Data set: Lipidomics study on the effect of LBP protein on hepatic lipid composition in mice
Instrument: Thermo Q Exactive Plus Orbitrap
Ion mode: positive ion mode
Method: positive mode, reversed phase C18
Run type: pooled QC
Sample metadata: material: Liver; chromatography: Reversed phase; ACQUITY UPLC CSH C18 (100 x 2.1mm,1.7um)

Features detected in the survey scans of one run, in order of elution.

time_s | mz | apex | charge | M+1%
839 | 964.8982 | 2.7e6 | 1 | 58
839 | 750.6593 | 2.4e6 | 1 | 54
839 | 984.7659 | 1.5e6 | 1 | 75
839 | 715.5435 | 1.3e6 | 1 | 45
839 | 652.6592 | 1.3e6 | 1 | 37
839 | 727.5840 | 1.1e6 | 1 | 51
839 | 1006.7846 | 9.4e5 | - | -
840 | 1272.1255 | 8.8e6 | 1 | 80
840 | 814.6904 | 6.6e6 | 1 | 69
840 | 930.7726 | 6.1e6 | 1 | 68
840 | 663.5317 | 4.2e6 | 1 | 48
840 | 341.3041 | 4.0e6 | 1 | 18
840 | 791.6143 | 3.6e6 | 1 | 52
840 | 936.7680 | 3.2e6 | 1 | 69
840 | 748.6438 | 2.3e6 | 1 | 55
840 | 962.7782 | 2.0e6 | - | -
840 | 934.7467 | 1.7e6 | - | -
840 | 669.6220 | 9.9e5 | - | -
841 | 843.7305 | 5.7e6 | 1 | 64
841 | 694.6336 | 3.4e6 | 1 | 49
841 | 853.7266 | 1.8e6 | 1 | 74
841 | 856.6974 | 1.5e6 | 1 | 61
841 | 944.7365 | 1.3e6 | - | -
841 | 699.5883 | 1.2e6 | - | -
841 | 870.7569 | 9.9e5 | 1 | 67
843 | 888.7622 | 6.6e6 | 1 | 57
843 | 988.7377 | 4.5e6 | 1 | 77
843 | 893.7182 | 3.3e6 | 1 | 56
843 | 882.7154 | 1.6e6 | 1 | 50
843 | 1016.7657 | 1.1e6 | 1 | 88
844 | 832.7006 | 5.0e6 | 1 | 57
844 | 860.7310 | 2.8e6 | 1 | 65
844 | 668.6187 | 2.2e6 | - | -
844 | 673.5737 | 1.3e6 | - | -
845 | 867.6463 | 2.1e6 | 1 | 55
847 | 1007.2880 | 1.2e7 | - | -
847 | 1022.3034 | 6.0e6 | 1 | 85
847 | 1021.3034 | 5.1e6 | - | -
847 | 858.7151 | 2.3e6 | 1 | 60
847 | 245.0655 | 1.9e6 | - | -
847 | 245.3157 | 1.8e6 | 2 | 51
847 | 245.5652 | 1.6e6 | - | -
847 | 245.0737 | 8.6e5 | - | -
847 | 245.3237 | 8.5e5 | - | -
848 | 810.6592 | 1.4e7 | 1 | 52
848 | 815.6150 | 2.7e6 | 1 | 67
848 | 765.6025 | 1.5e6 | 1 | 68
848 | 831.5893 | 9.0e5 | 1 | 62
849 | 632.6335 | 1.5e7 | 1 | 45
849 | 672.6261 | 8.6e6 | 1 | 51
849 | 912.7060 | 2.9e6 | 1 | 65
849 | 737.7483 | 2.4e6 | - | -
849 | 938.7210 | 2.0e6 | - | -
849 | 789.6775 | 1.7e6 | - | -
849 | 738.6176 | 1.0e6 | - | -
849 | 819.6858 | 9.2e5 | 1 | 48
851 | 812.6747 | 1.1e7 | 1 | 59
851 | 638.6440 | 7.7e6 | 1 | 47
851 | 720.6495 | 2.4e6 | 1 | 53
851 | 817.6305 | 2.2e6 | 1 | 56
851 | 808.7008 | 2.0e6 | 1 | 55
851 | 836.7294 | 1.1e6 | 1 | 51
851 | 880.6991 | 9.1e5 | 1 | 55
851 | 897.7743 | 8.3e5 | - | -
852 | 608.6336 | 2.5e6 | 1 | 42
852 | 828.6485 | 2.4e6 | 1 | 58
852 | 970.8404 | 1.0e6 | 1 | 69
852 | 798.6601 | 1.0e6 | 1 | 65
853 | 658.6486 | 1.2e6 | 1 | 51
853 | 698.6424 | 1.0e6 | - | -
855 | 676.6602 | 4.1e6 | 1 | 51
855 | 841.7090 | 2.5e6 | 1 | 38
855 | 918.7213 | 1.9e6 | - | -
855 | 982.8473 | 9.6e5 | 1 | 67
856 | 912.7630 | 7.3e6 | 1 | 62
856 | 940.7926 | 4.7e6 | 1 | 67
856 | 996.8580 | 1.4e6 | 1 | 67
856 | 694.6345 | 1.1e6 | - | -
856 | 896.7709 | 1.1e6 | - | -
857 | 862.6904 | 1.2e7 | 1 | 61
857 | 910.7470 | 2.9e6 | - | -
857 | 830.6592 | 1.5e6 | - | -
857 | 928.7567 | 1.5e6 | 1 | 58
857 | 986.7800 | 1.0e6 | 1 | 91
857 | 970.7540 | 1.0e6 | - | -
857 | 682.6703 | 9.1e5 | - | -
859 | 723.7329 | 7.4e6 | 1 | 50
859 | 694.6813 | 5.8e6 | - | -
859 | 708.6974 | 4.2e6 | 1 | 38
859 | 688.6004 | 2.8e6 | 1 | 58
859 | 264.2679 | 2.4e6 | - | -
859 | 891.7190 | 1.9e6 | - | -
859 | 954.7715 | 1.7e6 | - | -
859 | 301.2237 | 1.4e6 | - | -
859 | 1346.3407 | 9.4e5 | - | -
859 | 990.8078 | 9.2e5 | - | -
860 | 695.7041 | 7.0e6 | 1 | 51
860 | 614.6235 | 5.3e6 | 1 | 53
860 | 1014.7524 | 5.3e6 | 1 | 72
860 | 740.6122 | 8.3e5 | - | -
